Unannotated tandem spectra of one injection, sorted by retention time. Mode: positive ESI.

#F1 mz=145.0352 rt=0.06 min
122.019	100
121.966	13
84.960	11
126.955	8
97.008	6
104.009	5
118.968	5

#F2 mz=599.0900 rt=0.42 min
335.006	100
216.978	96
467.047	23
194.134	6
353.154	6
139.842	5

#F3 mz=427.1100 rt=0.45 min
136.062	100
159.028	47
298.054	28
291.070	14
70.066	14
177.034	9
231.043	9
415.730	7
164.883	6
95.113	6

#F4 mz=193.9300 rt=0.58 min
135.044	100
188.925	66
193.930	58
170.914	31
58.066	28
107.049	5

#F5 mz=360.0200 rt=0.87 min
360.018	100
215.994	51
232.928	14
133.895	7
63.977	7
56.069	6

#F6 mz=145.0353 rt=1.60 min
122.019	100
84.960	11
121.966	10
97.008	6
104.009	4

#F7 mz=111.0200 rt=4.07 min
88.004	100
97.010	32
89.002	21
70.942	18
87.004	16
98.007	10
70.958	8
88.952	7
77.999	5
69.934	5
88.969	4
78.999	4

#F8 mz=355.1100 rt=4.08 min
259.119	100
305.070	92
244.095	21
243.087	17
257.103	16
306.074	8
187.074	5
200.080	5
283.210	5
156.011	4
76.950	4

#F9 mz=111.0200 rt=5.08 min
88.004	100
97.010	34
89.002	26
87.004	16
70.942	9
98.007	8
70.958	6
77.999	4
78.999	4
88.952	4

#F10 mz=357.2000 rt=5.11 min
357.203	100
115.964	25
100.028	6
138.831	6

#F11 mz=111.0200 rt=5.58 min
88.004	100
97.010	33
89.002	24
87.004	12
98.007	9
70.942	5
70.958	5
78.999	4

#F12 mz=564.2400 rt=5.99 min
503.187	100
367.195	41
210.967	13
228.980	11
154.942	9
504.190	6
359.960	6
84.932	6

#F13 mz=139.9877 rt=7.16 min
116.972	100
57.935	18
98.961	10
74.097	6
139.988	5
56.965	4

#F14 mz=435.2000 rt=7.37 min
169.027	100
435.203	54
113.000	36
243.015	19
257.032	14
229.000	8
157.016	8
166.985	8
245.031	8
297.064	7
183.033	7
225.041	7
229.947	6
237.967	6
89.954	6
127.920	6

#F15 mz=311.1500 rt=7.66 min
189.005	100
174.990	69
185.011	51
203.021	48
131.000	40
170.995	36
199.027	33
143.000	28
181.052	13
167.036	13
171.031	10
309.136	9
128.984	8
145.016	8
157.015	8
269.104	7
239.057	6
148.015	6
147.070	6
96.973	6
153.116	6
50.943	5

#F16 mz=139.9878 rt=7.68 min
116.972	100
57.935	17
98.961	9
74.097	8
139.988	5

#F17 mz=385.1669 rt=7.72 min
189.006	100
385.168	97
174.990	40
140.984	35
170.995	29
211.027	27
185.011	25
143.000	21
131.000	20
209.011	19
223.026	19
203.021	17
215.019	16
197.010	16
205.015	14
237.042	14
167.000	14
271.098	13
186.990	13
201.005	13
169.016	13
177.021	13
191.000	12
157.016	12
277.073	11
231.068	11
155.000	11
191.036	10
199.027	10
203.037	10
153.992	9
182.995	9
183.032	9
249.043	9
251.058	9
215.037	9

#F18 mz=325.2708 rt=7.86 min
325.271	100
261.895	15
230.761	3

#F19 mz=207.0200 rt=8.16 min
115.964	100
133.975	21
184.002	12
165.991	8
116.972	5
156.991	4

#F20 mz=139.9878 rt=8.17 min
116.972	100
57.935	16
98.961	10
74.097	8
139.988	5

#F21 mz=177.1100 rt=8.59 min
153.937	100
135.927	58
136.087	25
153.980	10
119.049	10
94.900	9
88.022	8
172.888	7
137.094	6
160.088	6
50.046	4

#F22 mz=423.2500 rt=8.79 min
189.005	100
359.210	88
173.011	69
174.990	68
341.199	50
177.006	45
116.972	31
187.026	28
203.021	27
377.219	27
116.984	26
158.995	23
145.016	22
199.026	21
131.000	21
191.021	21
181.052	12
167.036	12
185.011	11
143.000	10
170.995	10
195.068	10
213.042	9
360.210	8
223.099	8
378.225	7
217.037	7
209.083	7
305.944	6
237.114	6
115.965	5
169.053	5
75.946	5
87.945	5

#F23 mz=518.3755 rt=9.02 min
361.193	100
417.255	45
305.129	40
473.318	30
249.067	17
362.196	10
474.323	3

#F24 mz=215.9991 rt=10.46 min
87.977	100
173.988	47
93.072	4

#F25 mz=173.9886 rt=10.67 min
132.080	100
159.104	29
72.004	26
77.065	20

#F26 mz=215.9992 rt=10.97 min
87.977	100
173.989	32
154.941	4

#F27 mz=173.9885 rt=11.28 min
132.081	100
87.977	65
109.071	51

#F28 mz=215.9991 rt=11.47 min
87.977	100
173.989	48
187.150	5
80.909	4

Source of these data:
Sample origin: Mus musculus
Instrument: Q Exactive
Preparation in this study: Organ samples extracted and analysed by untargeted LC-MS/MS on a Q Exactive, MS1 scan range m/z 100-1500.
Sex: female
Material: brain
Project: ABX 3D Mouse Plates 22-28
